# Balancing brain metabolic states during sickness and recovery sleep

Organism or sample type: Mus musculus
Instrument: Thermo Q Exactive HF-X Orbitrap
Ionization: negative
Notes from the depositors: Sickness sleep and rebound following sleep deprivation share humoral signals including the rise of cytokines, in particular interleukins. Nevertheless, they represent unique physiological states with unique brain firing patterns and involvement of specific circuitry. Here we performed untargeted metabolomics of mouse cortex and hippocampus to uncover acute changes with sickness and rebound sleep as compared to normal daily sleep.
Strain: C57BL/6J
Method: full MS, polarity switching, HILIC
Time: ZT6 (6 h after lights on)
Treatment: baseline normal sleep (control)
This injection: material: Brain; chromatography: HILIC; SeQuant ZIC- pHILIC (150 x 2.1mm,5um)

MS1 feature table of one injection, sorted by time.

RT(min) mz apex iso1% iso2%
1.83 96.960 1.8e5 - -
1.85 188.093 2.5e6 9 -
1.85 78.959 1.1e6 - -
1.85 237.091 1.1e6 - -
1.85 187.097 8.2e5 - -
1.85 215.092 2.9e5 - -
1.85 242.007 2.7e5 - -
1.85 243.087 2.4e5 - -
1.85 214.988 2.0e5 - -
1.86 138.020 3.7e6 - -
1.86 116.928 3.0e6 - -
1.86 156.946 2.1e6 - -
1.86 96.970 1.7e6 - -
1.86 170.997 1.7e6 - -
1.86 234.923 1.1e6 - -
1.86 86.975 5.1e5 - -
1.86 140.072 4.2e5 - -
1.86 308.057 4.0e5 - -
1.86 252.934 3.9e5 - -
1.86 229.072 2.6e5 - -
1.86 408.026 1.9e5 - -
1.88 123.022 4.0e6 4 3
1.88 128.035 2.2e6 5 -
1.88 102.056 1.0e6 - -
1.88 242.103 8.2e5 11 -
1.88 386.045 3.6e5 - -
1.88 196.939 2.5e5 - -
1.88 79.957 1.7e5 - -
1.88 192.103 1.4e5 - -
1.90 200.999 4.1e5 - -
1.90 334.109 3.0e5 - -
1.90 278.976 2.7e5 - -
1.90 124.040 1.9e5 - -
1.90 195.906 1.9e5 - -
1.90 167.054 1.5e5 - -
1.92 75.009 2.7e6 - -
1.92 194.906 1.3e6 - -
1.92 139.016 3.9e5 - -
1.92 159.066 3.5e5 - -
1.96 272.883 2.1e5 - -
1.98 84.009 1.5e6 - -
1.98 377.142 9.1e5 - -
1.98 122.996 2.2e5 - -
1.98 88.040 1.6e5 - -
2.00 77.013 2.4e6 - -
2.01 172.958 9.0e5 - -
2.01 123.980 1.8e5 - -
2.01 79.957 1.8e5 - -
2.03 94.990 2.8e5 - -
2.05 150.004 4.3e5 - -
2.05 355.098 3.1e5 - -
2.05 248.973 2.8e5 - -
2.05 250.037 2.4e5 - -
2.05 232.924 1.4e5 - -
2.05 105.989 1.4e5 - -
2.07 206.047 4.5e5 - -
2.09 174.956 3.3e5 - -
2.09 154.947 1.9e5 - -
2.09 122.025 1.4e5 - -
2.11 84.009 2.1e6 - -
2.11 166.051 3.1e5 - -
2.11 276.931 2.0e5 - -
2.13 108.996 3.3e5 - -
2.13 246.905 2.7e5 - -
2.14 73.029 2.2e6 - -
2.14 155.108 2.5e5 - -
2.16 171.139 2.0e6 - -
2.20 87.045 3.7e6 - -
2.20 219.175 3.3e6 - -
2.20 73.029 2.6e6 - -
2.20 336.898 3.1e5 - -
2.22 129.092 2.6e6 - -
2.22 75.012 1.6e6 - -
2.22 74.997 5.2e5 - -
2.22 150.004 4.7e5 - -
2.22 146.025 2.8e5 - -
2.22 105.019 2.6e5 - -
2.24 75.021 9.8e5 - -
2.24 258.921 2.5e5 - -
2.26 74.997 1.1e6 - -
2.26 106.041 7.5e5 - -
2.26 75.198 6.4e5 - -
2.26 74.820 6.3e5 - -
2.26 75.020 5.8e5 - -
2.26 74.974 2.5e5 - -
2.26 75.031 1.9e5 - -
2.28 75.001 5.5e5 - -
2.28 75.043 1.8e5 - -
2.28 74.982 1.4e5 - -
2.29 138.019 3.9e6 - -
2.29 89.043 1.4e5 - -
2.31 75.021 9.5e5 - -
2.31 180.066 1.6e5 - -
2.33 123.902 1.4e5 - -
2.35 143.108 3.7e6 - -
2.35 264.160 3.0e5 - -
2.35 215.067 1.7e5 - -
2.37 179.011 2.1e6 5 -
2.37 151.040 8.6e5 - -
2.39 75.021 1.0e6 - -
